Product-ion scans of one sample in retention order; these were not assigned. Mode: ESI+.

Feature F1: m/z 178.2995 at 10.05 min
"52.0726","83";
"57.0794","80";
"86.0355","93";
"151.1790","100"

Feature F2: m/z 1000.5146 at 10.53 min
"136.0756","5";
"217.1334","8";
"229.1546","26";
"286.1765","10";
"383.2290","100";
"399.2035","4";
"437.0798","5";
"471.2235","5";
"590.2961","7";
"618.2934","8";
"627.3499","35";
"772.3698","5";
"772.4219","8";
"790.4109","9"

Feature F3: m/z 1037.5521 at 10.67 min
"148.0770","15";
"148.0828","16";
"215.1389","16";
"239.1388","12";
"283.1288","31";
"380.1815","20";
"576.3029","19";
"594.3134","25";
"638.3505","11";
"722.3719","12";
"779.4291","30";
"823.4188","100";
"975.5490","13";
"1019.5401","15"

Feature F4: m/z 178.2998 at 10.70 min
"52.9367","81";
"68.9588","78";
"73.0283","85";
"91.0540","100";
"91.9812","93";
"106.0412","95";
"132.8938","90";
"140.1148","94"

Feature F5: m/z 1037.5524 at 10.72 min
"215.1388","18";
"239.1389","14";
"283.1286","31";
"331.1605","13";
"380.1817","26";
"493.2657","15";
"576.3029","16";
"594.3141","30";
"704.3616","17";
"722.3712","11";
"779.4297","41";
"823.4190","100";
"975.5517","14";
"1019.5400","11"

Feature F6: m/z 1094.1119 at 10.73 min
"120.0807","14";
"148.0715","12";
"148.0766","22";
"148.0823","28";
"148.0877","18";
"148.0931","18";
"227.1024","22";
"344.1819","87";
"583.3245","29";
"638.3514","12";
"866.4590","13";
"926.4981","100";
"927.5020","28";
"1025.5637","14"

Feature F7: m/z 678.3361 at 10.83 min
"116.0704","12";
"183.1490","48";
"211.1439","39";
"212.0566","13";
"230.0670","7";
"258.0619","80";
"325.1406","100";
"326.2072","57";
"353.1355","53";
"376.1864","14";
"450.1885","15";
"535.2770","12";
"563.2726","44";
"678.3362","33"

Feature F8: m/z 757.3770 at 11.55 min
"199.1078","12";
"227.1026","25";
"229.1181","8";
"236.9863","4";
"266.9716","4";
"267.1339","20";
"316.8950","4";
"317.1448","4";
"326.1710","4";
"327.8574","4";
"344.1817","100";
"414.2022","9";
"610.4187","4";
"640.2972","5"

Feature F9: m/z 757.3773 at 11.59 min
"151.1767","3";
"183.1127","4";
"199.1077","9";
"227.1027","22";
"229.1182","8";
"247.1286","4";
"267.1339","17";
"326.1701","4";
"327.9213","3";
"327.9357","3";
"344.1818","100";
"414.2028","4";
"449.7918","4";
"656.5136","4"

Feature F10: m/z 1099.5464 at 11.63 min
"148.0662","8";
"148.0716","8";
"148.0770","12";
"148.0829","13";
"148.0939","8";
"155.0814","12";
"183.1491","12";
"230.1137","13";
"252.1344","10";
"337.2234","46";
"359.1602","12";
"365.2183","38";
"594.3247","100";
"870.4388","11"

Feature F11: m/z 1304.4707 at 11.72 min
"230.1138","17";
"329.1818","19";
"391.1611","14";
"520.2042","12";
"538.2156","18";
"636.1910","14";
"649.2461","59";
"762.3286","11";
"765.2335","33";
"863.2102","27";
"878.3174","28";
"976.2951","100";
"977.3862","46";
"1075.3618","59"

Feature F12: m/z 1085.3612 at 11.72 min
"148.0657","49";
"148.0705","63";
"148.0754","73";
"148.0806","100";
"148.0858","80";
"148.0908","61";
"148.0957","53";
"148.1007","31";
"157.1183","28";
"348.2841","27";
"440.7380","33";
"528.6828","31";
"821.5386","35";
"866.4741","35"

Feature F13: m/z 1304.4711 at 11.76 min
"329.1822","16";
"391.1622","16";
"492.2086","13";
"538.2152","16";
"636.1925","19";
"649.2465","74";
"667.2550","18";
"762.3307","17";
"765.2337","48";
"863.2114","44";
"878.3189","37";
"976.2946","100";
"977.3862","65";
"1075.3622","77"

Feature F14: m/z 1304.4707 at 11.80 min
"329.1825","13";
"391.1611","17";
"409.1729","12";
"520.2045","14";
"538.2146","19";
"636.1901","17";
"649.2458","46";
"667.2565","24";
"765.2332","40";
"863.2104","42";
"878.3177","32";
"976.2943","100";
"977.3857","56";
"1075.3622","67"

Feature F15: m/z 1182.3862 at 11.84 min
"391.1611","27";
"466.1569","31";
"520.2038","38";
"636.1909","46";
"718.2684","51";
"736.2778","34";
"747.2228","43";
"765.2335","52";
"816.2447","30";
"834.2549","46";
"863.2106","72";
"932.2321","100";
"950.2419","33";
"1045.3157","90"

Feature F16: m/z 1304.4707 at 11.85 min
"230.1136","20";
"381.1769","15";
"409.1717","17";
"520.2042","21";
"538.2148","22";
"636.1911","17";
"649.2468","46";
"667.2571","43";
"765.2338","39";
"863.2103","52";
"878.3187","27";
"976.2945","100";
"977.3864","51";
"1075.3629","73"

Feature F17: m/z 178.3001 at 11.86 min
"58.9363","80";
"59.9524","68";
"59.9689","84";
"63.9853","94";
"79.0361","92";
"80.0661","83";
"91.0542","100"

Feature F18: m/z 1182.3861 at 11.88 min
"391.1615","34";
"466.1568","37";
"520.2039","40";
"636.1911","48";
"649.2456","39";
"718.2676","46";
"747.2231","34";
"765.2336","42";
"834.2546","52";
"863.2101","91";
"932.2319","78";
"947.3393","28";
"950.2441","29";
"1045.3160","100"

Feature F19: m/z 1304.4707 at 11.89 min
"230.1136","13";
"381.1774","14";
"391.1609","14";
"520.2034","15";
"538.2141","18";
"636.1916","19";
"649.2463","29";
"667.2569","38";
"765.2332","35";
"863.2105","44";
"878.3174","35";
"976.2941","100";
"977.3859","38";
"1075.3621","67"

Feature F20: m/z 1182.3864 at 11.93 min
"337.1141","31";
"466.1568","35";
"520.2043","45";
"636.1908","48";
"649.2473","34";
"718.2669","47";
"736.2789","37";
"747.2226","40";
"765.2336","49";
"834.2544","41";
"863.2106","64";
"932.2319","83";
"947.3380","32";
"1045.3153","100"

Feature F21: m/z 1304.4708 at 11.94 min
"230.1135","14";
"329.1824","13";
"391.1612","12";
"538.2141","14";
"636.1900","11";
"649.2459","22";
"667.2573","34";
"765.2337","25";
"863.2104","39";
"878.3170","21";
"879.4111","10";
"976.2942","100";
"977.3848","43";
"1075.3622","56"

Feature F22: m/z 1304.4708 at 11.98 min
"391.1617","13";
"409.1731","14";
"520.2042","14";
"538.2145","18";
"636.1920","21";
"649.2466","37";
"667.2571","49";
"765.2333","27";
"863.2113","45";
"878.3185","22";
"879.4100","12";
"976.2950","100";
"977.3875","35";
"1075.3617","58"

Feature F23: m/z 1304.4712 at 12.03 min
"230.1135","13";
"329.1820","17";
"409.1720","13";
"520.2044","17";
"538.2139","17";
"636.1913","13";
"649.2464","39";
"667.2576","28";
"765.2333","28";
"863.2108","59";
"878.3175","30";
"976.2946","100";
"977.3860","32";
"1075.3625","62"

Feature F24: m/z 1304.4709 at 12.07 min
"208.0717","11";
"329.1818","16";
"520.2042","18";
"538.2143","10";
"636.1910","17";
"649.2462","39";
"667.2568","29";
"747.2247","11";
"765.2334","16";
"863.2107","54";
"878.3167","12";
"976.2952","100";
"977.3856","25";
"1075.3625","66"

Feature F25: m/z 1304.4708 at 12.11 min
"230.1135","12";
"329.1824","17";
"409.1722","17";
"466.1571","16";
"538.2144","14";
"636.1914","23";
"649.2463","38";
"667.2564","23";
"765.2344","21";
"863.2100","48";
"878.3177","23";
"976.2947","100";
"977.3854","33";
"1075.3622","60"

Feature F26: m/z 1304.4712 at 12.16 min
"329.1821","20";
"466.1578","11";
"520.2038","14";
"538.2145","12";
"636.1913","13";
"649.2459","31";
"667.2564","27";
"747.2214","12";
"765.2327","14";
"863.2103","46";
"878.3158","15";
"976.2949","100";
"977.3849","21";
"1075.3627","62"

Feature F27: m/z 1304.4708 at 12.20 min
"230.1136","14";
"329.1818","15";
"409.1723","18";
"466.1568","15";
"564.1349","15";
"649.2458","39";
"667.2565","35";
"747.2223","16";
"765.2314","19";
"863.2111","45";
"878.3206","14";
"976.2944","100";
"977.3888","21";
"1075.3623","70"

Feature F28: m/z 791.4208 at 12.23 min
"183.1491","16";
"211.1440","10";
"227.0775","10";
"229.1546","83";
"258.0621","80";
"325.1407","100";
"329.3600","11";
"353.1356","58";
"439.2917","39";
"450.1889","13";
"535.2795","12";
"563.2728","52";
"675.8672","13";
"791.4206","80"

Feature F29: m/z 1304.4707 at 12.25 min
"329.1819","16";
"520.2050","14";
"564.1336","16";
"636.1911","15";
"649.2464","31";
"667.2584","21";
"747.2220","14";
"765.2339","19";
"863.2103","45";
"878.3182","15";
"959.3784","12";
"976.2945","100";
"977.3866","28";
"1075.3635","69"

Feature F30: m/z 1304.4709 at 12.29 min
"230.1140","13";
"391.1621","12";
"520.2050","16";
"564.1338","14";
"636.1918","17";
"649.2464","33";
"747.2234","14";
"765.2337","12";
"863.2109","52";
"878.3174","13";
"959.3746","12";
"976.2949","100";
"977.3885","29";
"1075.3623","68"

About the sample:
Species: Escherichia coli
Mass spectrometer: Orbitrap Fusion Lumos
Study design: Escherichia coli BL21(DE3) expressing a Bifidobacterium bile salt hydrolase is grown overnight with bile acids. Two sets were tested: unconjugated cholic and deoxycholic acid (CD) and conjugated taurocholic and glycocholic acid (TG). Untreated cultures and medium-only controls are included.
Preparation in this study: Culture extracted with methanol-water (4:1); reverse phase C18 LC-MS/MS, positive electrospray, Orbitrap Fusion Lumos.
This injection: treatment: untreated; bile acid set: unconjugated (CD); strain: BL21(DE3); extract: methanol-water (4:1); method: C18 reverse phase, positive ESI, Orbitrap Fusion Lumos; material: bacterial culture; genotype: expressing Bifidobacterium bile salt hydrolase
Title: Bile salt hydrolase (BSH) recombinant Escherichia coli treated with Cholic acid / Deoxycholic acid, and Taurocholic acid / Glyocholic acid
Keywords: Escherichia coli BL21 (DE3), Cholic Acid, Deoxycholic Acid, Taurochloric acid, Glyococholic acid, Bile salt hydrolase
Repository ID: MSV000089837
